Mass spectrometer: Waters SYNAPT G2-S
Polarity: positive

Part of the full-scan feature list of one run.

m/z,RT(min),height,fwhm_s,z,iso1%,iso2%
181.122,4.60,8.5e2,5,-,-,-
194.118,4.60,6.9e2,6,-,-,-
363.138,4.60,6.2e2,6,-,-,-
180.139,4.60,6.0e2,6,-,-,-
139.039,4.60,5.5e2,15,-,-,-
377.001,4.60,5.5e2,8,-,-,-
189.127,4.60,4.9e2,8,-,-,-
207.138,4.60,4.7e2,10,-,-,-
226.144,4.62,5.5e3,5,1,14,-
266.137,4.62,3.9e3,5,1,14,-
406.186,4.62,2.5e3,6,-,-,-
376.215,4.62,1.4e3,8,-,-,-
294.131,4.62,1.0e3,3,-,-,-
109.102,4.62,9.3e2,5,-,-,-
276.171,4.62,7.5e2,5,-,-,-
263.089,4.62,6.4e2,4,-,-,-
390.155,4.62,5.5e2,5,-,-,-
163.112,4.62,5.4e2,11,-,-,-
123.117,4.62,4.4e2,4,-,-,-
323.207,4.64,4.5e2,5,-,-,-
150.092,4.66,1.1e3,5,-,-,-
253.177,4.67,4.8e2,5,-,-,-
278.138,4.69,8.5e2,5,-,-,-
360.146,4.69,4.5e2,14,-,-,-
285.076,4.71,1.7e3,6,1,23,-
256.154,4.71,1.3e3,4,-,-,-
467.094,4.71,8.9e2,6,-,-,-
278.134,4.71,8.5e2,4,-,-,-
181.123,4.71,6.2e2,5,-,-,-
409.180,4.71,5.0e2,5,-,-,-
269.081,4.72,6.4e3,6,1,13,3
193.159,4.72,9.0e2,4,-,-,-
123.117,4.72,8.4e2,6,-,-,-
175.148,4.72,7.3e2,4,-,-,-
409.185,4.72,7.0e2,5,-,-,-
144.992,4.72,6.7e2,36,-,-,-
399.161,4.74,5.8e3,5,1,17,4
201.148,4.74,5.7e3,5,1,11,-
415.130,4.74,2.6e3,4,1,15,-
165.128,4.74,2.5e3,4,1,10,-
359.169,4.74,2.4e3,4,1,11,-
147.117,4.74,2.3e3,4,-,-,-
183.138,4.74,2.0e3,4,1,11,-
447.092,4.74,8.1e2,8,1,27,-
877.764,4.74,5.3e2,4,3,81,-
304.116,4.74,5.1e2,4,-,-,-
192.047,4.74,4.1e2,4,-,-,-
461.249,4.76,9.3e2,5,-,-,-
223.131,4.76,7.8e2,6,-,-,-
260.073,4.78,6.9e2,5,-,-,-
878.092,4.78,5.4e2,6,3,83,-
443.235,4.78,4.9e2,6,-,-,-
253.155,4.79,1.5e3,4,-,-,-
323.183,4.79,1.1e3,5,1,21,-
239.059,4.79,9.0e2,7,-,-,-
372.237,4.79,8.9e2,6,1,28,-
223.094,4.79,7.4e2,7,-,-,-
397.124,4.79,6.4e2,5,-,-,-
327.127,4.79,4.4e2,10,-,-,-
200.129,4.81,6.5e3,4,1,8,-
249.146,4.81,3.6e3,5,1,17,-
327.122,4.81,1.6e3,5,1,22,-
125.096,4.81,1.4e3,7,1,12,-
238.075,4.81,1.1e3,6,-,-,-
222.110,4.81,1.0e3,5,-,-,-
298.107,4.81,8.4e2,6,-,-,-
285.113,4.81,5.6e2,9,-,-,-
244.092,4.83,4.7e2,3,-,-,-
267.156,4.84,1.2e3,6,-,-,-
149.060,4.87,1.3e3,6,-,-,-
345.189,4.87,5.4e2,6,-,-,-
425.142,4.87,4.3e2,4,-,-,-
286.201,4.89,8.5e2,6,1,21,-
295.152,4.89,7.4e2,6,-,-,-
196.955,4.89,4.5e2,13,-,-,-
174.091,4.91,4.6e2,7,-,-,-
226.053,4.92,2.1e3,5,1,21,-
473.230,4.94,7.1e2,6,1,34,-
417.155,4.96,6.3e3,5,1,21,9
233.120,4.96,1.7e3,4,-,-,-
433.129,4.96,1.0e3,5,-,-,-
299.091,4.96,7.9e2,5,1,20,-
129.055,4.96,5.5e2,5,-,-,-
164.107,4.98,1.7e3,4,1,12,-
475.122,4.98,9.5e2,5,1,45,-
182.117,4.98,6.4e2,6,-,-,-
232.094,4.99,1.6e3,6,-,-,-
194.118,4.99,5.8e2,7,-,-,-
150.092,5.01,1.2e3,5,-,-,-
153.055,5.01,4.1e2,8,-,-,-
251.161,5.03,5.1e3,7,-,-,-
411.162,5.03,6.6e2,6,-,-,-
125.987,5.03,4.5e2,16,-,-,-
200.128,5.04,4.4e3,5,1,11,-
230.118,5.04,2.1e3,5,1,19,-
445.203,5.04,7.8e2,5,-,-,-
222.110,5.04,6.8e2,6,-,-,-
440.248,5.04,6.6e2,6,-,-,-
252.099,5.04,6.6e2,6,-,-,-
125.097,5.04,6.3e2,6,-,-,-
